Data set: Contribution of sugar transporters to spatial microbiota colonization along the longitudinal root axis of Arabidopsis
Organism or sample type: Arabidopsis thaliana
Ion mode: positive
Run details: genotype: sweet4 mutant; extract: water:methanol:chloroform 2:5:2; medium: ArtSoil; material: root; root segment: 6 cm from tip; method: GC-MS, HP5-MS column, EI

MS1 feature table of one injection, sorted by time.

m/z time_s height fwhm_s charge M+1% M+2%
172.0 675 5.7e3 2 - - -
72.1 675 1.0e4 3 - - -
98.0 675 2.8e3 4 - - -
99.0 675 3.1e3 3 - - -
154.1 676 5.9e3 2 - - -
67.0 676 4.2e3 3 - - -
112.1 676 3.9e3 2 - - -
121.6 676 1.3e4 2 - - -
140.0 676 9.0e3 2 - - -
214.0 676 5.0e3 2 - - -
86.0 676 4.4e3 3 - - -
228.1 676 3.8e3 2 - - -
93.8 676 3.4e3 1 - - -
141.0 676 3.3e3 2 - - -
273.1 676 3.1e3 2 - - -
107.9 676 2.6e3 3 - - -
81.0 676 2.5e3 3 - - -
96.1 676 1.4e4 2 - - -
61.0 676 1.2e4 2 - - -
97.0 676 4.1e3 2 - - -
94.0 676 4.1e3 1 - - -
124.1 676 3.7e3 2 - - -
113.0 676 3.1e3 3 - - -
95.0 676 2.7e3 2 - - -
83.0 677 4.8e3 2 - - -
82.1 677 4.5e3 2 - - -
80.0 677 3.1e3 3 - - -
240.0 677 2.4e3 2 - - -
171.1 677 6.4e3 2 - - -
237.0 677 2.8e3 2 - - -
254.1 677 2.7e3 2 - - -
186.0 677 9.1e3 2 1 19 -
276.1 677 7.6e3 2 1 31 12
173.1 677 3.2e3 2 - - -
248.1 677 2.7e3 1 - - -
131.0 679 2.2e4 2 - - -
114.1 679 8.4e3 2 - - -
132.0 679 6.9e3 2 - - -
219.1 679 4.3e3 2 - - -
130.0 679 2.3e4 2 - - -
146.1 679 1.3e4 2 - - -
144.2 679 1.2e4 2 - - -
117.0 679 1.2e4 2 - - -
232.1 679 1.0e4 2 1 24 15
214.1 679 9.6e3 2 1 26 -
87.0 679 7.3e3 2 - - -
140.0 679 6.7e3 2 - - -
116.0 679 5.8e3 2 - - -
102.0 679 5.2e3 2 - - -
99.0 679 4.5e3 2 - - -
119.0 679 3.8e3 2 - - -
112.0 679 3.8e3 2 - - -
200.0 679 2.8e3 2 - - -
88.0 679 2.7e3 2 - - -
142.0 680 2.4e4 2 - - -
133.0 680 2.2e4 2 - - -
101.0 680 6.4e3 2 - - -
129.0 680 6.1e3 2 - - -
68.0 680 5.9e3 2 - - -
115.0 680 5.6e3 2 - - -
128.0 680 5.3e3 2 - - -
204.0 680 3.3e3 2 - - -
98.0 680 2.9e3 2 - - -
187.1 680 2.9e3 2 - - -
160.0 680 2.8e3 2 - - -
288.0 680 2.7e3 2 - - -
221.1 680 3.7e3 2 - - -
299.0 681 4.4e3 2 1 29 19
144.0 683 4.9e3 2 - - -
83.1 683 2.0e4 2 - - -
111.1 683 1.5e4 2 1 15 30
132.0 683 8.6e3 2 - - -
230.1 683 6.1e3 2 - - -
96.1 683 4.5e3 2 - - -
175.1 683 4.5e3 2 - - -
129.0 683 4.1e3 3 - - -
116.0 683 4.0e3 2 - - -
252.0 683 2.4e3 2 - - -
159.1 683 2.2e4 2 1 16 6
245.1 683 2.1e4 2 1 24 7
229.1 683 2.1e4 2 - - -
231.1 683 2.0e4 2 1 20 8
157.1 683 1.9e4 2 1 20 -
213.1 683 1.7e4 2 1 19 -
115.1 683 1.4e4 2 - - -
143.0 683 1.3e4 2 - - -
139.1 683 1.2e4 2 1 16 24
109.1 683 1.1e4 2 - - -
216.1 683 9.1e3 2 - - -
215.1 683 6.3e3 2 - - -
95.1 683 4.6e3 2 - - -
85.0 683 4.4e3 2 - - -
201.1 683 4.3e3 2 - - -
217.1 683 5.8e3 3 1 26 -
87.0 683 4.4e3 2 - - -
185.0 683 2.9e3 2 - - -
121.0 683 2.5e3 2 - - -
172.0 684 3.9e3 2 - - -
171.0 684 1.5e4 2 - - -
329.1 684 4.2e3 2 - - -
199.0 684 3.6e3 2 - - -
100.0 684 7.5e3 2 - - -
107.0 687 7.4e3 77 - - -
191.0 688 3.0e3 2 - - -
278.2 688 2.1e4 2 1 27 7
221.1 688 5.4e3 2 1 26 19
120.0 688 5.3e3 2 - - -
243.1 688 3.1e3 2 - - -
239.0 691 1.7e4 1 1 25 13
342.1 691 9.9e3 2 1 28 16
447.1 692 3.7e3 2 1 35 23
220.1 692 4.6e3 2 - - -
217.1 692 4.4e3 2 - - -
292.1 692 8.1e3 2 1 33 16
205.1 692 4.9e3 2 - - -
83.1 693 5.0e3 2 - - -
231.1 693 2.9e3 2 - - -
191.0 693 3.8e3 3 1 22 -
220.1 696 2.2e4 2 - - -
218.1 696 2.0e4 2 - - -
100.0 696 5.2e3 2 - - -
243.2 696 5.4e3 2 - - -
207.0 697 2.4e4 2 1 19 14
295.1 697 1.8e4 2 - - -
341.0 697 1.3e4 2 1 34 27
355.1 697 1.2e4 2 - - -
281.0 697 7.5e3 2 1 30 28
296.1 697 6.2e3 1 - - -
267.0 697 5.5e3 2 - - -
356.1 697 4.7e3 2 - - -
325.0 697 4.4e3 2 - - -
297.1 697 3.6e3 2 1 19 -
357.0 698 3.2e3 2 1 28 9
219.1 698 1.2e4 2 - - -
129.0 698 4.0e3 2 - - -
83.1 699 5.3e3 2 - - -
159.0 699 2.8e3 2 - - -
66.9 699 2.4e3 2 - - -
217.1 701 2.0e4 2 1 22 -
205.0 701 3.2e3 3 - - -
292.1 702 5.6e3 2 - - -
220.1 702 3.2e3 2 - - -
204.0 702 4.1e3 2 - - -
383.2 704 4.3e3 2 1 30 16
83.0 704 3.6e3 2 - - -
169.1 704 4.8e3 2 - - -
201.1 704 2.6e3 2 - - -
247.1 705 2.6e3 2 - - -
198.0 705 6.2e3 2 - - -
129.1 705 5.6e3 2 - - -
155.0 705 2.8e3 2 - - -
156.0 705 4.0e3 2 - - -
257.1 705 3.6e3 2 1 24 -
89.0 705 2.6e3 7 - - -
304.0 705 2.5e3 2 1 26 -
243.1 707 2.4e3 4 - - -
70.1 707 7.2e3 2 - - -
224.0 707 4.3e3 2 - - -
363.1 707 2.3e4 2 1 21 5
184.0 707 8.9e3 58 - - -
110.0 707 6.7e3 3 - - -
115.1 708 6.4e3 3 - - -
100.0 708 5.7e3 4 - - -
116.0 708 5.3e3 2 - - -
315.0 708 3.0e3 2 1 34 20
144.0 708 2.8e3 2 - - -
299.1 708 1.3e4 2 1 26 18
84.0 708 1.2e4 2 - - -
250.1 708 1.0e4 2 1 20 9
91.0 708 9.4e3 2 - - -
105.0 708 8.0e3 2 - - -
146.1 708 8.0e3 2 - - -
118.0 708 4.6e3 2 - - -
114.0 708 3.3e3 2 - - -
320.1 708 2.5e3 1 1 28 17
132.1 708 8.5e3 2 - - -
102.0 708 6.9e3 2 - - -
104.0 708 5.2e3 2 - - -
159.0 708 2.7e3 2 - - -
153.0 709 3.4e3 2 - - -
83.0 709 2.8e3 2 - - -
160.0 712 4.2e3 2 - - -
191.0 712 4.5e3 2 - - -
156.0 713 2.9e3 2 - - -
71.1 713 4.8e3 2 - - -
85.1 713 3.6e3 2 - - -
116.0 715 1.8e4 2 - - -
118.0 715 6.3e3 2 - - -
128.0 715 3.5e3 3 - - -
244.0 715 2.7e3 2 - - -
186.0 715 2.5e3 2 - - -
100.0 716 5.1e3 3 - - -
143.0 716 4.6e3 3 - - -
141.0 716 3.3e3 2 - - -
261.1 716 2.6e3 2 1 24 -
157.0 716 3.5e3 2 - - -
233.1 716 2.8e3 2 - - -
144.0 716 2.6e3 2 - - -
234.1 716 1.8e4 2 1 22 11
307.1 716 1.1e4 2 - - -
308.1 716 5.7e3 2 1 24 7
189.0 716 2.4e3 2 - - -
191.1 716 8.4e3 2 1 21 19
231.1 716 6.7e3 2 - - -
393.2 716 3.1e3 2 1 39 19
218.1 717 6.3e3 3 - - -
66.9 717 2.6e3 12 - - -
155.0 718 3.1e3 3 - - -
221.0 718 3.9e3 2 - - -
217.1 719 1.4e4 2 - - -
227.1 719 6.4e3 2 1 22 15
344.1 719 2.9e3 1 1 36 23
211.0 719 1.3e4 4 1 20 -
129.0 719 4.7e3 8 - - -
283.0 720 4.4e3 4 1 24 -
281.1 720 4.1e3 2 1 31 -
157.0 721 3.2e3 3 - - -
156.0 721 5.3e3 3 - - -
327.1 722 3.5e3 2 - - -
174.1 723 4.6e3 2 - - -
200.1 723 3.0e3 2 - - -
295.1 724 2.7e3 2 - - -
244.1 725 3.5e3 4 - - -
217.1 725 1.7e4 2 1 22 14
159.1 727 4.5e3 2 - - -
186.0 727 3.1e3 2 - - -
216.1 727 2.8e3 2 - - -
188.0 727 2.8e3 2 - - -
142.1 728 1.1e4 2 - - -
70.1 728 5.1e3 2 - - -
140.0 730 6.1e3 2 - - -
114.0 730 4.4e3 2 - - -
172.0 730 2.5e3 2 - - -
218.1 731 1.7e4 2 - - -
100.0 731 1.6e4 2 - - -
133.0 731 1.5e4 2 - - -
204.1 731 1.4e4 2 1 22 11
258.1 731 1.1e4 2 1 26 14
245.1 731 6.5e3 2 - - -
132.0 731 6.2e3 3 - - -
115.0 731 5.6e3 2 - - -
274.1 731 5.6e3 2 1 28 18
219.1 731 4.7e3 2 - - -
174.1 731 4.4e3 2 - - -
113.0 731 4.1e3 2 - - -
203.0 731 3.5e3 2 - - -
216.1 731 2.9e3 2 - - -
321.1 731 2.8e3 2 - - -
214.0 731 2.6e3 2 - - -
102.0 731 2.6e3 5 - - -
363.2 731 1.3e4 2 1 33 16
221.0 731 5.1e3 2 - - -
101.0 731 5.0e3 3 - - -
320.1 731 4.7e3 2 - - -
202.1 731 3.4e3 2 - - -
220.0 731 2.6e3 2 - - -
155.0 731 2.5e3 3 - - -
66.9 731 2.5e3 13 - - -
217.1 731 1.2e4 2 - - -
267.1 733 7.8e3 2 1 21 14
193.0 733 4.9e3 1 1 16 14
262.1 734 1.3e4 2 1 25 9
223.0 734 6.4e3 1 1 20 -
91.0 736 5.0e3 3 - - -
87.0 736 4.4e3 3 - - -
192.1 736 2.2e4 2 1 21 6
108.1 736 1.4e4 2 - - -
80.1 736 1.1e4 2 - - -
136.1 736 1.0e4 2 - - -
81.0 736 9.7e3 2 - - -
67.0 736 9.2e3 2 - - -
122.1 736 8.8e3 2 1 14 26
170.1 736 8.8e3 2 - - -
95.1 736 8.3e3 2 - - -
62.0 736 8.0e3 2 - - -
109.1 736 6.8e3 2 - - -
63.0 736 4.1e3 3 - - -
121.1 736 3.4e3 2 - - -
83.1 737 1.9e4 2 - - -
134.0 737 1.8e4 66 - - -
82.1 737 1.5e4 2 - - -
97.1 737 1.3e4 2 1 14 -
94.1 737 1.2e4 2 - - -
93.0 737 7.2e3 2 - - -
100.0 737 6.2e3 4 - - -
68.1 737 4.9e3 2 - - -
145.1 737 3.4e3 2 - - -
84.0 737 3.2e3 3 - - -
119.0 737 3.8e3 3 - - -
231.1 738 6.2e3 2 - - -
191.0 738 3.2e3 3 - - -
316.1 738 4.1e3 2 - - -
301.1 738 9.7e3 2 1 30 -
406.2 738 8.6e3 2 1 40 21
391.2 738 3.6e3 2 - - -
276.1 738 2.6e3 2 1 28 -
188.1 740 1.4e4 2 - - -
216.1 740 5.5e3 2 - - -
218.1 740 3.8e3 2 - - -
189.1 740 3.5e3 2 - - -
303.1 740 3.3e3 1 - - -
114.1 740 2.6e3 2 - - -
217.1 740 6.2e3 2 - - -
333.1 741 4.7e3 2 1 33 26
197.1 741 5.3e3 2 - - -
204.1 741 4.9e3 2 - - -
86.0 741 3.8e3 2 - - -
89.0 741 3.4e3 3 - - -
286.1 741 3.2e3 2 - - -
397.2 742 7.6e3 2 1 29 -
377.2 742 6.4e3 2 1 23 -
285.0 742 2.8e3 2 - - -
226.1 743 2.6e3 2 - - -
132.0 743 7.5e3 2 - - -
117.0 743 1.7e4 2 - - -
257.2 743 1.4e4 2 1 23 -
129.0 743 6.7e3 3 - - -
145.0 743 3.1e3 2 - - -
211.0 744 4.5e3 3 1 19 -
283.0 744 2.6e3 2 - - -
214.1 746 7.2e3 2 - - -
189.0 748 3.5e3 2 - - -
341.0 748 6.7e3 2 1 34 28
591.3 748 4.3e3 2 1 58 -
295.1 748 3.8e3 2 - - -
429.1 748 2.5e3 2 1 46 29
326.1 748 4.1e3 1 - - -
271.1 749 3.6e3 1 1 25 13
232.0 750 2.7e3 2 - - -
157.0 750 2.4e3 3 - - -
245.1 750 1.8e4 2 1 21 16
207.0 750 8.8e3 4 1 25 15
267.0 750 8.7e3 2 - - -
326.9 750 7.5e3 2 1 32 23
231.1 750 6.5e3 2 - - -
399.0 750 2.6e3 2 - - -
415.1 750 1.1e4 1 1 36 -
205.1 750 5.0e3 2 - - -
384.9 750 4.4e3 2 1 31 -
417.0 750 3.7e3 1 1 27 11
325.0 750 2.9e3 2 - - -
268.0 750 2.8e3 2 - - -
339.0 750 2.7e3 2 1 33 -
489.1 750 2.4e3 1 - - -
217.1 753 5.1e3 3 - - -
243.1 753 4.7e3 3 - - -
245.1 759 8.0e3 4 - - -
129.0 760 5.7e3 3 - - -
84.0 760 3.4e3 3 - - -
171.0 760 2.5e3 3 - - -
100.0 760 2.3e4 2 - - -
202.1 760 2.0e4 2 - - -
133.0 760 1.9e4 2 - - -
159.1 760 1.7e4 2 - - -
189.1 760 1.4e4 2 - - -
115.1 760 1.1e4 2 - - -
190.1 760 9.9e3 2 - - -
118.1 760 8.8e3 2 - - -
215.1 760 8.5e3 2 - - -
216.1 760 7.1e3 2 - - -
114.0 760 7.0e3 2 - - -
204.1 760 7.0e3 2 - - -
203.1 760 6.7e3 2 - - -
246.1 760 6.2e3 2 - - -
172.1 760 6.0e3 2 - - -
128.0 760 5.9e3 2 - - -
144.0 760 5.3e3 2 - - -
101.0 760 4.8e3 2 - - -
102.0 760 4.2e3 2 - - -
316.1 760 3.8e3 2 - - -
160.0 760 3.7e3 2 - - -
335.1 760 3.6e3 2 - - -
169.0 760 3.4e3 2 - - -
334.1 760 3.4e3 1 - - -
363.1 760 3.0e3 2 1 40 -
155.0 760 2.6e3 3 - - -
125.0 760 2.5e3 2 - - -
98.0 760 2.4e3 3 - - -
258.1 760 1.8e4 2 - - -
217.1 760 1.3e4 5 - - -
72.1 760 8.8e3 3 - - -
348.2 760 8.8e3 2 1 36 14
333.1 760 8.3e3 2 - - -
305.1 760 7.5e3 2 1 31 -
243.1 760 7.2e3 2 - - -
259.1 760 6.1e3 1 - - -
244.0 760 4.0e3 2 - - -
336.1 760 3.9e3 2 1 35 21
174.0 760 3.7e3 2 - - -
214.1 760 3.5e3 2 - - -
103.0 760 1.5e4 5 1 15 -
213.1 760 1.1e4 2 - - -
307.1 760 5.1e3 2 1 29 -
191.0 760 3.9e3 4 - - -
119.0 760 3.2e3 2 - - -
271.1 761 6.4e3 1 1 24 24
408.2 761 5.2e3 2 1 42 -
205.0 761 2.8e3 5 - - -
221.1 761 5.3e3 5 - - -
451.1 761 5.7e3 2 1 38 24
